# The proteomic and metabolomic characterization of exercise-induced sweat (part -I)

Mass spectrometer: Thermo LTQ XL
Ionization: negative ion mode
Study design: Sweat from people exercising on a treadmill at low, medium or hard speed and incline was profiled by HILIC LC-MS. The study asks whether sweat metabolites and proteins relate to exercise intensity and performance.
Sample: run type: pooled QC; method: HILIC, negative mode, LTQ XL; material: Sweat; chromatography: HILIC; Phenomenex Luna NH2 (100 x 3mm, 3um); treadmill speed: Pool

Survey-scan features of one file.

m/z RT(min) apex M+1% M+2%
128.960 16.99 3.2e4 - -
257.071 17.01 4.0e4 - -
128.960 17.05 4.3e4 - -
257.070 17.08 2.9e4 - -
129.056 17.17 2.6e4 - -
135.031 17.19 2.8e4 - -
257.070 17.22 3.8e4 - -
186.798 17.26 3.0e4 - -
128.960 17.31 3.8e4 - -
129.056 17.33 2.9e4 - -
257.070 17.37 4.3e4 - -
129.057 17.38 3.1e4 - -
129.056 17.45 3.2e4 - -
257.070 17.46 4.3e4 - -
257.071 17.50 3.0e4 - -
257.070 17.55 3.2e4 - -
128.960 17.60 4.5e4 - -
186.809 17.62 2.7e4 - -
257.070 17.65 3.3e4 - -
186.798 17.67 2.6e4 - -
129.056 17.72 3.2e4 - -
128.036 17.74 2.9e4 - -
128.960 17.77 3.0e4 - -
121.030 17.77 2.3e4 - -
186.798 17.85 3.6e4 - -
257.070 17.91 3.7e4 - -
193.054 17.92 3.1e4 - -
257.071 17.97 2.7e4 - -
186.818 17.97 2.3e4 - -
186.793 17.97 3.0e4 - -
186.797 18.12 2.9e4 - -
193.054 18.12 2.5e4 - -
186.818 18.14 3.5e4 - -
129.057 18.16 2.6e4 - -
186.804 18.19 3.4e4 - -
129.056 18.21 2.3e4 - -
100.961 18.22 4.2e4 - -
186.806 18.24 3.6e4 - -
100.961 18.27 3.6e4 - -
129.056 18.29 2.5e4 - -
129.056 18.36 2.4e4 - -
257.071 18.38 3.5e4 - -
186.814 18.41 3.2e4 - -
257.071 18.42 3.5e4 - -
186.820 18.44 2.9e4 - -
128.960 18.56 4.6e4 - -
257.071 18.59 3.8e4 - -
186.810 18.63 2.8e4 - -
257.070 18.66 3.6e4 - -
100.962 18.68 5.0e4 - -
128.035 18.68 2.2e4 - -
186.808 18.68 3.0e4 - -
186.790 18.70 2.6e4 - -
186.804 18.80 3.4e4 - -
121.030 18.83 2.9e4 - -
186.785 18.84 2.3e4 - -
128.960 18.86 3.7e4 - -
100.961 18.87 4.7e4 - -
257.070 18.94 3.8e4 - -
135.031 18.99 2.5e4 - -
129.056 19.02 2.0e4 - -
193.054 19.10 2.2e4 - -
257.071 19.14 4.1e4 - -
100.961 19.16 3.9e4 - -
186.814 19.17 3.5e4 - -
257.070 19.26 4.1e4 - -
129.057 19.35 2.6e4 - -
128.960 19.40 3.7e4 - -
257.070 19.50 4.3e4 - -
100.961 19.60 2.6e4 - -
129.056 19.61 2.2e4 - -
186.775 19.66 2.0e4 - -
186.795 19.70 2.5e4 - -
121.030 19.74 2.4e4 - -
100.961 19.76 3.6e4 - -
137.010 19.78 2.5e4 - -
186.801 19.90 2.9e4 - -
186.814 19.95 2.6e4 - -
135.030 19.98 2.4e4 - -
128.960 19.99 3.7e4 - -
128.960 20.06 4.1e4 - -
129.056 20.13 2.0e4 - -
186.803 20.31 3.0e4 - -
135.030 20.33 2.0e4 - -
128.035 20.43 1.9e4 - -
186.809 20.45 3.0e4 - -
128.960 20.50 3.7e4 - -
186.804 20.55 2.8e4 - -
129.055 20.58 2.4e4 - -
186.795 20.61 2.3e4 - -
128.036 20.65 2.1e4 - -
257.070 20.71 3.9e4 - -
186.800 20.72 2.8e4 - -
135.030 20.77 2.1e4 - -
186.801 20.77 2.6e4 - -
121.030 20.82 2.7e4 - -
100.961 20.85 4.3e4 - -
121.030 20.89 1.7e4 - -
128.960 20.95 4.0e4 - -
257.070 21.09 4.0e4 - -
186.800 21.16 2.5e4 - -
100.961 21.26 4.1e4 - -
186.814 21.29 3.5e4 - -
186.817 21.38 2.6e4 - -
193.055 21.44 2.4e4 - -
